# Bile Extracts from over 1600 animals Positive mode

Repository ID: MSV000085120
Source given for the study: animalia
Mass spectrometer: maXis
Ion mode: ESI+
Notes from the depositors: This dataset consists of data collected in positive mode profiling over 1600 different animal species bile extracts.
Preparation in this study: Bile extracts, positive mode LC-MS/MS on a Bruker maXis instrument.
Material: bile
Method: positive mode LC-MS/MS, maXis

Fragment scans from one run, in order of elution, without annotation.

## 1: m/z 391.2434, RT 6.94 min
97.1065=1.4
107.0892=1.5
109.1014=1.5
111.1231=1.2
122.1037=1.3
123.0771=2.6
131.0471=1.2
149.0282=1.3
151.0753=1.8
161.1301=1.2
173.1304=1.7
297.2393=1.3
326.2455=1.3
330.1966=1.3
332.2083=1.2
341.2277=1.6
359.2219=8.4
360.2290=1.3
361.2377=1.6
362.2981=1.4
389.2267=3.4
391.2427=100.0

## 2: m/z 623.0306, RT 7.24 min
165.0916=14.3
247.9293=8.2
269.9386=5.5
274.9296=5.7
287.9502=6.1
289.9352=8.7
331.9478=12.0
351.9561=10.5
353.9578=9.0
391.9750=6.2
393.9692=23.3
413.9770=15.6
415.9692=16.2
455.9832=24.2
475.9893=28.4
477.9866=34.7
478.9825=8.5
540.0013=100.0
540.9990=10.3
558.0153=37.4
621.3950=6.5
623.0303=92.9

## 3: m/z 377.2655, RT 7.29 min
191.1486=5.6
201.1301=5.6
236.2379=6.3
337.2671=7.2
344.2565=5.6
375.2406=5.6
377.2647=100.0

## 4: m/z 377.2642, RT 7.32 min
117.0346=50.0
119.0533=48.7
135.1166=66.2
143.0876=54.0
147.1130=76.4
163.0766=46.0
183.1549=46.0
215.1521=92.6
274.1285=53.4
325.0704=46.0
340.9929=45.3
347.2453=100.0
358.3398=50.0
364.1978=45.3
375.0656=56.7
375.1991=46.0

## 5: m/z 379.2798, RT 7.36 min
109.1011=8.8
163.0744=5.4
207.1191=6.0
277.1583=5.6
377.1990=7.3
377.2639=78.2
379.2812=100.0

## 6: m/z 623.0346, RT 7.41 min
191.1768=11.7
289.9404=8.2
291.9367=6.2
292.9250=6.5
331.9533=13.2
351.9596=7.3
371.9727=5.9
373.9617=5.8
393.9668=19.7
413.9751=16.6
415.9729=12.6
455.9874=24.0
457.9823=9.6
475.9981=22.8
477.9851=40.0
540.0055=100.0
541.0004=13.5
558.0197=30.2
559.0186=6.0
621.3633=6.8
621.4224=8.0
623.0339=78.5

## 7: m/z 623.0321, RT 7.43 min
204.9762=5.9
248.9831=5.9
289.9396=7.3
331.9527=13.3
335.2560=10.7
351.9647=8.7
393.9647=28.5
413.9826=17.1
415.9708=10.0
455.9888=15.3
457.9803=7.0
475.9968=23.3
477.9886=44.1
478.9961=6.2
539.9249=8.2
540.0046=96.7
540.9852=7.4
541.0124=7.9
558.0200=36.0
559.0160=8.0
621.3874=5.6
623.0328=100.0

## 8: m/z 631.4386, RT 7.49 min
107.0865=1.3
137.0646=1.8
146.9829=1.4
181.1236=1.9
184.0760=4.1
291.1805=1.5
313.2170=1.5
315.2043=1.5
317.0832=1.6
321.2454=2.3
325.2450=1.4
333.2325=1.6
335.1844=1.7
335.2515=9.9
336.2447=2.2
375.1578=2.5
375.2047=2.7
469.3171=4.6
470.3181=2.6
628.4102=2.1
629.4013=8.3
631.4331=100.0

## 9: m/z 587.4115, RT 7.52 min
125.0965=2.2
137.1001=1.3
152.0467=1.8
164.0446=1.3
231.0911=1.4
247.0899=2.1
295.1001=1.3
305.2124=1.2
309.2139=1.3
324.0898=1.4
369.2087=1.3
373.1839=1.5
373.3091=1.3
385.2427=1.5
461.2346=1.2
492.3596=1.6
549.3876=1.3
551.3197=1.6
585.3093=1.9
585.3561=2.7
585.3969=3.5
587.4077=100.0

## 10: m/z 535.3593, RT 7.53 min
133.1063=1.9
223.1008=2.0
225.0652=2.0
225.1081=16.9
237.0804=3.1
237.1133=1.9
251.1217=2.0
283.2665=3.0
295.2683=1.9
307.2216=2.0
331.2266=2.7
333.2007=2.8
333.2358=9.9
334.2399=4.6
363.2542=2.0
461.2483=1.8
480.3039=2.0
497.3369=2.3
532.2500=1.8
532.3092=1.9
533.3363=17.1
535.3592=100.0

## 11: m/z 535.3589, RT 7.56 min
107.0898=2.1
159.1183=1.4
195.0551=1.2
195.0997=3.6
197.0781=1.3
209.1103=1.8
223.1389=2.1
225.1103=11.4
239.0968=1.3
241.0675=2.1
241.1051=1.8
245.2252=1.4
251.1276=6.7
269.1021=2.2
281.1062=1.4
333.2398=8.9
334.2436=2.3
349.2376=1.3
495.3130=1.2
532.3459=1.5
533.3461=13.5
535.3570=100.0

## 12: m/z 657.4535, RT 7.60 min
307.2043=2.7
307.2291=2.6
321.2382=1.6
333.2376=2.3
335.2194=2.0
335.2476=4.3
336.2693=1.6
347.2553=2.6
361.2315=1.6
365.1180=1.6
371.2273=2.5
385.2230=2.2
401.1975=1.6
401.2703=1.6
622.4007=1.7
654.4160=2.2
654.4834=1.6
655.2853=1.8
655.3165=1.8
655.3754=2.8
655.4319=5.0
657.4543=100.0

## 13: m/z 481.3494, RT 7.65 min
95.0837=3.4
104.1085=5.7
119.0863=3.7
125.0612=2.9
151.1104=5.0
165.1314=5.4
187.1132=2.9
189.1777=4.5
203.1346=3.3
221.1264=3.7
277.2135=3.7
331.2182=6.2
332.2271=4.3
349.1908=3.1
363.2493=2.9
441.3450=3.0
447.2347=3.9
449.3323=3.2
478.3214=3.9
478.4368=2.9
479.3317=19.8
481.3475=100.0

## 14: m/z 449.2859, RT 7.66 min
105.0777=4.2
133.0993=2.2
153.0528=5.5
155.0325=100.0
156.0381=9.0
157.0411=2.7
161.1382=3.1
179.1063=2.9
205.2011=3.1
213.1699=3.4
223.0717=2.5
237.1100=3.1
258.2143=2.4
297.2882=3.8
317.2438=10.9
318.2009=2.3
318.2390=2.7
333.2614=2.8
336.1100=2.3
390.2782=2.3
446.3714=2.3
447.3252=5.6

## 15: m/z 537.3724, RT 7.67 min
126.0214=1.6
131.0920=1.2
167.1361=1.3
195.1104=1.3
225.1088=45.3
226.0467=1.5
226.1146=4.8
253.1419=1.7
265.1447=1.3
283.2504=1.5
319.2344=1.4
333.2436=1.3
335.1963=1.7
335.2568=21.7
336.2613=4.0
355.0591=2.0
503.3302=1.5
504.3148=2.0
534.3762=2.1
535.2684=2.2
535.3580=22.6
537.3721=100.0

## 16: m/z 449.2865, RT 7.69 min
119.0857=5.5
155.0318=100.0
156.0353=7.1
159.0816=6.0
169.0547=4.5
173.1174=4.0
177.1279=4.0
183.0651=5.6
207.2135=4.6
215.0996=4.2
225.1408=3.8
243.1482=4.9
267.1973=3.6
285.2098=4.6
305.1902=4.0
317.2328=6.9
333.1842=5.1
333.2392=4.7
398.2797=3.6
416.2914=3.7
446.3745=4.4
447.3094=6.0

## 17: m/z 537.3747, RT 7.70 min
159.1201=1.9
177.0667=1.7
195.0974=2.1
197.1382=1.6
225.0644=1.6
225.1090=48.8
226.1164=7.3
241.0954=1.5
243.1122=1.5
253.1499=1.4
256.2530=2.3
283.2846=1.3
297.2821=2.5
333.2227=2.0
335.2537=25.6
336.2554=2.4
495.3406=1.3
503.3261=2.4
518.5400=2.1
534.3558=3.2
535.3675=20.5
537.3738=100.0

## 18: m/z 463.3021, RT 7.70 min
117.0237=8.3
144.9885=6.0
145.0113=8.0
145.0313=38.4
149.0609=6.8
169.0456=8.9
175.1534=7.1
177.0153=6.0
177.0560=100.0
177.0915=12.0
178.0498=8.7
183.0604=21.4
197.0757=35.0
198.0798=5.4
275.1996=5.6
319.2218=5.3
421.3075=5.9
422.3012=5.7
429.2648=5.3
446.3242=5.4
461.3056=17.4
463.3003=63.1

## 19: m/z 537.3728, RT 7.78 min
161.1344=3.8
173.1266=2.9
213.1716=4.4
225.1135=21.9
226.1085=3.7
239.0855=3.9
241.0338=4.0
241.0964=3.9
253.1318=3.8
280.2722=3.9
297.2253=3.4
319.1538=3.2
327.1970=3.3
333.2379=53.8
334.2375=15.8
335.2418=5.9
504.2873=5.4
505.3282=3.6
534.3600=4.5
535.2513=5.9
535.3565=100.0
537.3774=89.6

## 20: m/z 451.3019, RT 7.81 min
95.0294=3.2
95.0893=7.2
155.0728=3.1
167.9873=4.2
183.0661=4.2
211.0926=5.1
217.1193=3.4
233.1666=3.3
263.0924=3.2
277.2003=3.1
304.2150=3.3
307.2358=4.8
333.2328=4.4
335.2485=10.5
336.2575=5.8
358.3565=3.1
389.2913=3.8
390.2996=3.9
395.3896=10.4
449.2610=4.6
449.3211=11.4
451.3037=100.0

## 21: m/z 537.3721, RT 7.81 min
211.0967=5.4
225.1077=31.3
226.1144=5.1
241.0696=10.0
241.0995=8.2
241.1270=7.3
241.1933=6.2
246.0748=5.8
251.1709=5.3
283.2337=5.5
284.2901=10.9
309.2766=4.6
333.2413=31.1
334.2211=7.1
334.2455=8.9
335.2415=4.6
351.2414=5.0
385.2581=4.7
534.4009=6.3
535.2985=13.3
535.3593=75.6
537.3745=100.0

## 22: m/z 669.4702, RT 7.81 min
209.1414=9.0
241.0871=36.3
307.2223=59.0
333.2344=8.4
335.2584=50.8
336.2547=11.0
356.1821=11.8
356.2011=12.1
357.1424=13.0
357.2043=100.0
358.2054=11.5
359.2014=8.9
383.2232=10.2
384.2261=29.4
385.2373=89.7
386.2290=13.1
504.3208=16.2
505.3229=9.3
666.4800=9.2
667.2548=10.1
667.3485=20.5
667.4174=25.4

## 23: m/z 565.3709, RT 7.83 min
111.0434=2.0
133.1035=1.7
136.0849=1.8
148.0037=3.4
155.0677=1.8
159.0473=1.8
225.1081=2.1
226.9490=2.7
253.1387=5.7
266.2949=1.7
269.0481=2.6
269.1796=2.3
280.2641=2.2
309.2876=1.8
333.2135=1.9
333.2373=2.8
379.2384=3.1
527.3290=2.0
529.3089=2.7
563.2382=2.3
563.3924=16.7
565.3698=100.0

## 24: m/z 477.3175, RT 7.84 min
109.1077=4.3
119.0852=2.6
121.0975=2.4
167.0833=2.3
173.1318=2.3
183.0628=3.2
197.0812=4.5
211.0934=100.0
211.1521=2.8
212.0994=11.2
289.1650=2.3
289.2014=3.6
316.2338=2.3
354.2513=2.5
357.1938=2.6
406.3023=2.3
418.3271=3.2
475.2551=3.3
475.3084=7.4
475.3340=8.9
477.3169=28.6

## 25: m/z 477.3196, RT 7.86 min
95.0884=3.1
109.0910=3.8
163.1503=3.2
183.0627=17.0
184.0680=3.2
185.1242=3.1
197.0741=17.2
209.0636=3.6
209.1154=3.2
211.0949=100.0
212.1004=14.1
221.1805=3.8
353.1806=3.1
385.2749=3.8
435.2893=4.4
437.2548=3.2
445.2498=4.0
446.3018=3.2
474.3824=3.2
475.2906=5.2
475.3398=13.3
477.3134=41.6

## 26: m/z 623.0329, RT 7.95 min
125.9932=7.0
204.9729=5.6
289.9446=5.7
329.9521=6.2
331.9555=16.5
351.9601=6.1
352.9449=6.4
353.9535=5.8
373.9685=8.2
393.9711=20.3
395.9605=5.1
413.9800=12.6
415.9673=14.4
455.9914=15.6
475.9947=18.1
477.9868=41.9
478.9795=6.1
540.0073=100.0
541.0050=8.7
558.0206=24.4
621.3983=10.1
623.0331=92.0

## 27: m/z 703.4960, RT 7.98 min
124.9824=1.5
184.0743=100.0
185.0784=5.6
209.1255=1.0
289.1952=1.1
333.2386=1.3
363.2194=1.1
700.4380=1.8
701.3647=1.1
701.4407=4.2
703.4946=17.7

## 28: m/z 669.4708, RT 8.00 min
180.1137=2.8
195.1008=5.8
209.1128=7.6
223.1339=4.0
225.1069=2.8
241.0853=20.2
269.1230=3.2
307.2223=25.8
308.2278=7.2
335.2562=26.1
336.2541=9.7
356.1975=24.7
357.2049=100.0
358.1194=2.6
358.2018=17.2
359.2064=7.8
384.2291=18.3
385.2332=81.8
386.2397=18.5
387.2075=2.9
387.2347=6.4
667.4182=10.0

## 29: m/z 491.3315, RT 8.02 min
143.0894=1.5
165.1298=1.2
191.1049=1.1
195.0606=1.1
197.0731=2.2
211.0496=1.0
211.0856=1.6
223.0967=1.7
225.0429=1.6
225.1086=100.0
226.1141=13.7
227.1156=2.1
251.1546=1.0
289.2114=2.2
333.2232=1.1
345.2383=1.1
451.3012=1.1
488.3473=1.0
489.2406=1.4
489.3331=9.5
491.3321=15.1

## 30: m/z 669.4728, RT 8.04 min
209.1103=5.6
223.1308=5.3
241.0837=20.6
307.2227=45.2
308.2273=8.5
335.2491=25.6
336.2617=5.6
345.2043=7.0
356.1978=24.6
357.2026=88.5
358.2083=15.3
359.1989=7.7
361.1991=7.9
371.2079=7.2
384.2255=22.1
385.2363=100.0
386.2363=17.5
387.2344=9.7
599.4258=7.4
666.4109=8.1
667.4001=8.6
667.4398=13.5

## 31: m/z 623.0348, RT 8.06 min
289.9433=5.7
331.9537=9.2
351.9523=6.1
353.9585=8.1
373.9602=5.2
391.9716=4.8
393.9692=20.8
394.9666=4.9
413.9709=15.6
415.9701=11.6
455.9840=29.9
457.9907=5.5
475.9951=21.1
477.9346=6.6
477.9912=30.6
540.0045=89.9
541.0057=13.6
558.0146=23.6
620.4174=5.5
620.4584=5.0
621.4193=10.7
623.0331=100.0

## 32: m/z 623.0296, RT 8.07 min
269.9372=13.3
287.9496=6.3
289.9460=13.8
290.9270=5.7
291.9366=6.9
331.9425=9.5
351.9578=10.3
353.9590=8.2
373.9668=10.0
393.9691=34.9
395.9615=7.2
413.9769=30.5
415.9717=18.4
455.9881=19.3
475.9851=24.7
477.9881=42.2
540.0093=98.0
541.0052=11.6
558.0175=37.4
559.0182=8.2
621.3986=12.4
623.0358=100.0

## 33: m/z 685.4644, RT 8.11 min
223.1412=7.3
291.2320=20.2
292.2283=10.0
307.2232=6.5
319.2535=24.8
320.2667=8.2
321.2322=8.0
335.2537=13.5
371.2161=18.5
372.2203=11.5
373.1980=7.0
385.2241=18.7
386.2419=6.4
389.1953=8.0
395.1982=6.6
469.3343=8.0
647.4966=7.6
648.4900=7.4
682.4148=8.5
683.3163=6.4
683.4493=27.3
685.4677=100.0

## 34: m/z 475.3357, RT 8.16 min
147.1168=4.9
163.0645=4.7
181.0823=8.9
185.1338=8.0
186.1127=4.8
195.0905=5.2
209.0788=4.6
211.0653=5.1
215.1581=5.3
221.1135=4.8
260.1336=4.9
333.2331=4.8
337.1560=6.0
437.3086=6.1
473.2931=14.1
473.3305=18.9
475.3408=100.0

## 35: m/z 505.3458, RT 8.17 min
109.1004=8.7
127.0514=5.3
147.1198=4.8
163.0375=8.0
209.1721=4.8
211.0941=24.4
212.0819=5.8
225.1023=7.7
226.1060=4.8
239.1228=55.6
240.1120=7.2
241.1396=7.9
317.2534=8.3
318.1773=5.3
363.2410=5.1
467.2601=4.8
467.3013=6.3
467.3388=9.8
502.3059=9.8
502.3539=13.2
503.3259=13.5
505.3520=100.0

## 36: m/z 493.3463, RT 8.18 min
137.1304=4.5
145.1019=5.1
167.0179=4.4
167.0659=4.5
169.0406=4.4
197.0801=38.3
198.0616=5.5
198.0867=4.7
211.0940=6.9
225.1049=42.3
226.1162=8.2
228.1332=6.5
236.2264=4.4
263.1219=4.6
278.2192=5.1
291.2247=6.9
334.2446=5.9
451.3045=4.5
490.3494=5.3
491.2828=8.2
491.3489=20.4
493.3513=100.0

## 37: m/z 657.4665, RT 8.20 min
171.1137=2.2
203.1208=2.2
274.0934=2.2
277.2161=2.2
291.1927=2.2
330.2167=2.2
333.2059=3.3
333.2388=5.4
347.2102=10.3
348.1932=2.5
348.2279=2.7
361.1651=3.2
371.2305=2.6
375.1772=2.4
513.3248=2.3
619.3458=2.4
619.4510=2.4
622.4122=2.6
654.4677=3.1
655.3427=4.4
655.4498=14.6
657.4640=100.0

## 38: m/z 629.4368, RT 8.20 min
95.0883=2.2
149.1217=1.7
173.1287=2.3
175.0746=1.8
184.0756=2.3
211.0860=1.8
230.1295=1.6
305.2008=5.8
306.2107=2.6
318.1755=1.7
319.1900=1.6
333.2430=9.5
335.1909=1.8
337.1523=2.7
347.2005=2.4
349.2281=2.8
425.2853=1.8
429.3193=1.7
613.4373=1.6
627.3033=2.5
627.4232=18.1
629.4339=100.0

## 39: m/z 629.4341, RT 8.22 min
95.0900=2.1
107.0909=2.4
133.1030=2.1
151.1562=2.4
261.1141=2.7
279.2336=3.6
295.2048=2.0
305.2076=3.1
319.1808=2.6
319.2303=1.9
333.2487=2.9
337.2334=1.9
351.2444=2.2
366.2304=2.0
415.3157=2.1
493.3647=2.0
611.4399=3.8
626.3731=2.7
626.4185=2.4
627.2855=2.9
627.4249=18.5
629.4350=100.0

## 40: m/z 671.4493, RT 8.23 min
124.9985=5.7
184.0780=16.2
209.1150=7.6
241.0868=19.5
264.2593=5.8
307.2180=23.6
335.2558=16.1
345.2039=8.1
356.1813=8.9
357.2025=38.8
358.1830=6.7
359.1882=6.1
384.2272=15.7
385.2363=32.5
387.2328=6.2
633.4688=7.8
668.4206=5.8
668.4484=7.7
669.3510=6.2
669.4354=27.2
669.5019=7.8
671.4455=100.0

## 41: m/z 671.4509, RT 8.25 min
184.0739=41.1
209.1174=8.3
223.1342=7.3
241.0847=39.4
307.1778=9.1
307.2237=32.4
308.2222=8.1
335.1853=6.5
335.2138=10.5
335.2552=27.8
336.2618=7.7
356.2006=14.3
357.1564=10.3
357.2067=49.1
358.2120=6.1
384.2294=12.6
385.2350=41.4
386.2215=8.9
633.4779=12.9
634.4722=11.3
669.4452=25.9
671.4474=100.0

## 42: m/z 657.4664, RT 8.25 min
135.1184=2.3
173.1390=2.6
183.1435=2.8
331.2223=3.1
333.2120=3.8
333.2457=4.8
343.1814=2.6
347.2209=12.2
351.2580=2.8
357.1695=2.4
357.2056=6.5
363.2151=2.9
371.2287=3.1
377.2282=2.7
459.3077=2.5
482.3376=2.8
619.4471=4.7
654.3592=3.0
654.4587=10.1
655.2891=4.9
655.4562=57.2
657.4688=100.0

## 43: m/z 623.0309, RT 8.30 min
125.9943=6.6
287.9441=8.1
289.9395=7.3
331.9527=13.2
333.9555=5.9
351.9560=6.1
353.9608=6.6
393.9726=27.3
413.9757=16.8
415.9698=21.3
455.9871=20.8
457.9847=8.2
475.9940=23.2
477.9894=41.4
478.9798=6.9
540.0077=85.4
541.0134=13.2
558.0166=32.9
559.0244=5.9
621.4225=6.7
621.4709=7.6
623.0339=100.0

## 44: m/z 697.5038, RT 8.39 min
195.0937=1.8
209.1149=1.7
223.1299=2.5
241.0804=5.8
262.2496=3.0
269.1174=2.7
333.2303=1.4
335.2536=29.1
336.2599=7.6
357.2056=1.5
367.2342=1.7
383.2192=2.5
384.2294=19.9
385.1360=2.3
385.2365=100.0
386.2377=14.4
387.2418=4.1
388.2393=1.5
659.4791=1.8
694.4764=2.0
695.4115=6.0
695.4569=3.8

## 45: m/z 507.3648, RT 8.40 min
111.1125=3.6
133.1074=4.5
139.0358=4.1
165.0794=4.0
209.1157=6.1
211.0972=47.4
212.0959=4.5
225.1057=6.5
226.1196=6.6
239.1304=16.2
240.1304=4.1
251.1280=4.5
283.0860=3.5
300.2438=3.8
333.2365=4.9
419.2575=3.5
475.3243=3.8
504.3690=3.6
505.2789=5.6
505.3253=6.1
505.3776=12.6
507.3635=100.0

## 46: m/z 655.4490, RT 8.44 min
231.0979=2.1
265.2135=2.0
329.2079=3.4
331.1883=2.2
335.2498=3.1
344.2127=2.3
345.2133=3.2
347.2207=3.4
348.2146=2.6
351.2504=2.6
357.1916=3.7
361.1949=2.3
363.2172=3.0
371.2231=2.3
385.2314=5.4
651.4584=1.9
652.4035=3.3
652.4845=2.7
653.3153=2.8
653.3677=2.9
653.4476=15.3
655.4579=100.0

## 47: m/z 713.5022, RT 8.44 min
184.0796=10.5
252.2656=26.9
264.2305=14.5
264.2667=100.0
265.2689=22.8
282.2788=11.7
319.2530=40.8
320.2596=11.1
333.2308=9.9
335.2603=18.6
396.2787=11.1
399.2238=8.7
401.2352=22.6
402.1878=17.2
457.3268=35.3
458.3326=12.1
506.4915=11.4
518.4922=25.6
536.5024=14.6
710.4536=9.2
711.4799=37.9
713.4940=94.2

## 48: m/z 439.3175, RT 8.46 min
105.0599=4.6
135.1171=4.0
154.1254=3.1
181.0865=2.8
184.8865=3.8
233.1689=3.1
257.2082=2.7
424.3844=3.1
437.2078=3.6
437.2445=6.2
437.3314=10.7
439.3168=100.0

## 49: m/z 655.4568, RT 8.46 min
195.1037=2.0
225.1137=2.0
323.2236=2.0
329.2195=3.3
331.2263=3.1
333.2304=6.3
334.2485=3.4
344.1913=2.7
345.1785=2.6
345.2026=3.4
346.2077=2.9
347.1980=3.8
351.2236=3.2
351.2528=2.4
385.2309=4.5
386.1974=2.1
617.4562=2.1
652.4495=5.3
652.5383=3.0
653.3231=2.2
653.4348=12.3
655.4524=100.0

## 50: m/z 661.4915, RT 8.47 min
107.0866=4.7
135.1105=5.5
225.1092=27.5
231.2057=7.2
333.2404=6.0
334.2357=4.7
349.2426=5.6
351.2433=20.7
352.2429=5.8
365.1931=7.2
365.2236=8.3
367.1758=4.5
367.2061=5.8
367.2389=9.9
368.2474=5.4
657.4341=5.5
657.4667=7.4
658.4778=41.5
659.3306=5.5
659.3860=17.9
659.4822=63.4
661.4959=100.0

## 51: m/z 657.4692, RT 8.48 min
129.0618=1.1
184.0762=1.1
203.1199=1.1
249.1087=1.5
319.1853=1.4
331.2253=1.4
333.1599=1.6
333.2381=7.5
334.2357=1.7
344.1864=1.6
345.2025=2.1
347.2223=2.2
349.2330=2.3
351.2480=3.4
361.1609=1.4
365.1933=1.8
641.4702=1.4
654.4682=1.2
655.2001=1.1
655.3063=1.8
655.4538=42.7
657.4670=100.0

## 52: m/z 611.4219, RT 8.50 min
97.1031=4.1
119.0774=3.5
129.0602=3.9
155.0443=3.8
200.9530=11.5
211.0892=4.1
213.0813=3.4
225.0630=4.5
236.1568=3.6
251.1954=3.8
280.2290=3.7
305.2052=4.4
319.1425=19.9
319.1877=44.6
320.1830=10.1
347.2135=8.2
511.2385=3.3
608.3951=7.6
608.4628=5.8
609.3811=17.9
609.4952=4.1
611.4238=100.0

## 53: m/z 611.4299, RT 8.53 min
109.1024=16.7
125.0936=12.2
135.0009=10.3
159.1131=13.3
165.1660=10.7
200.9558=13.2
247.1251=14.3
264.2715=13.2
267.1553=11.4
270.9447=12.5
294.8582=13.2
319.1865=100.0
320.1396=12.3
347.1592=10.2
356.1851=12.2
454.3270=11.5
542.4072=10.7
608.4628=11.4
609.2656=13.0
609.3500=12.2
609.4019=41.8
609.5621=10.5

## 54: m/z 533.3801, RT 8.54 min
159.9765=1.1
163.0381=1.3
225.1122=3.0
226.1092=1.5
239.0406=1.7
239.1237=100.0
240.1252=10.0
241.1457=1.3
245.2266=1.1
253.1431=4.9
254.1360=1.1
267.1582=2.1
317.2029=1.0
317.2448=2.8
318.2512=1.6
531.3830=2.9
533.3790=12.3

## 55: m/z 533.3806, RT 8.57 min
132.0812=1.3
163.0372=1.2
209.1186=4.1
211.0964=2.3
225.0524=1.2
225.1085=4.5
239.1253=100.0
240.1294=16.2
241.1382=4.6
253.1405=4.0
317.2515=2.6
492.3518=1.1
499.2589=1.2
499.3603=1.0
531.3068=1.8
531.3925=3.2
533.3808=12.1

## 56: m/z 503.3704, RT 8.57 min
123.1087=4.5
133.1020=7.0
134.1129=6.8
176.0386=5.0
184.8843=5.4
208.1273=5.9
211.0961=12.6
229.1555=6.3
247.1372=5.0
282.2603=5.8
309.1367=5.4
329.2813=4.6
335.2599=5.1
461.3371=5.3
465.3422=5.2
500.3972=5.1
501.3111=5.2
501.3528=12.4
503.3669=100.0

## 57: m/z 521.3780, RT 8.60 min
135.0794=4.0
168.0800=4.7
177.0478=4.4
201.1571=4.3
207.1587=3.9
225.0219=3.5
225.1095=47.3
226.1044=10.6
237.1051=5.9
253.1332=10.6
256.1151=8.7
265.1804=3.9
268.1215=10.6
268.2980=4.0
309.1032=4.1
319.2539=5.9
352.2860=3.7
479.3498=5.9
518.3787=3.5
519.3474=13.5
519.3915=21.8
521.3802=100.0

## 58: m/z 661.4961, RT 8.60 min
195.0908=6.4
300.1874=4.9
317.2054=4.8
317.2401=4.5
333.1751=4.4
333.2381=11.8
349.2327=15.8
351.1815=6.2
351.2455=23.1
352.2549=11.1
363.2462=6.3
365.2117=6.1
367.2028=5.1
627.4838=4.5
633.3635=4.8
657.4734=6.6
658.3926=6.3
658.4738=30.9
659.2890=5.3
659.3395=7.2
659.4810=100.0
661.4923=90.3

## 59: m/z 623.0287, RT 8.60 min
287.9497=7.0
289.9450=7.2
329.9561=7.8
331.9548=12.5
351.9576=7.6
373.9627=8.2
393.9671=19.6
413.9696=14.9
415.9678=17.7
455.9779=12.7
457.9313=8.5
457.9814=8.6
475.9888=23.5
477.9888=41.9
540.0033=95.5
541.0226=10.8
558.0173=28.8
620.4195=7.8
620.4647=7.1
621.3964=13.2
621.4441=18.6
623.0319=100.0

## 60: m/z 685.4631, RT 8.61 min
321.2378=9.4
335.2455=10.7
345.2032=10.1
349.2447=9.0
357.1688=9.1
370.2176=19.3
371.1808=18.2
371.2175=45.0
373.1943=10.6
384.2252=23.0
385.2352=48.4
386.2149=11.7
389.1913=9.5
454.3177=12.8
647.4764=11.4
653.3118=9.1
653.4189=15.1
655.4404=10.9
682.4406=14.6
683.4802=71.5
683.5441=20.0
685.4578=100.0

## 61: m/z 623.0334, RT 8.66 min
287.9455=7.2
289.9404=7.4
311.9437=8.7
331.1841=6.9
331.9597=9.5
351.9574=9.6
393.9672=20.3
413.9821=17.0
415.9672=17.5
455.9843=24.0
457.9852=7.9
475.9896=20.4
477.9867=32.6
478.9818=6.9
540.0060=100.0
541.0054=10.0
558.0176=24.8
559.0046=7.6
620.4577=12.5
621.3768=7.0
621.4439=20.8
623.0318=77.2

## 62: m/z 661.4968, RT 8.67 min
133.1019=4.1
221.1077=3.5
235.0946=3.3
251.1205=3.7
319.2326=4.4
320.2200=3.9
331.2115=3.3
333.2285=6.0
335.2664=3.5
349.2352=11.2
351.2439=12.8
361.2203=5.4
365.2339=8.4
379.2399=3.4
627.4145=3.1
629.4399=4.2
629.4763=5.2
657.4479=3.1
658.4512=10.7
659.3647=11.0
659.4846=99.1
661.4969=100.0

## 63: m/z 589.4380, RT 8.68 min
105.0366=5.2
125.0937=9.7
143.0649=4.6
195.0879=5.2
205.1941=6.2
237.1741=4.7
253.1838=5.6
305.2094=8.4
307.2086=9.0
321.1996=41.2
322.2006=14.6
323.2200=86.7
324.2197=20.6
335.2385=4.7
348.2275=4.8
351.2319=5.0
351.2542=9.0
352.2460=5.2
447.3049=5.1
586.4158=6.0
587.4277=12.7
589.4451=100.0
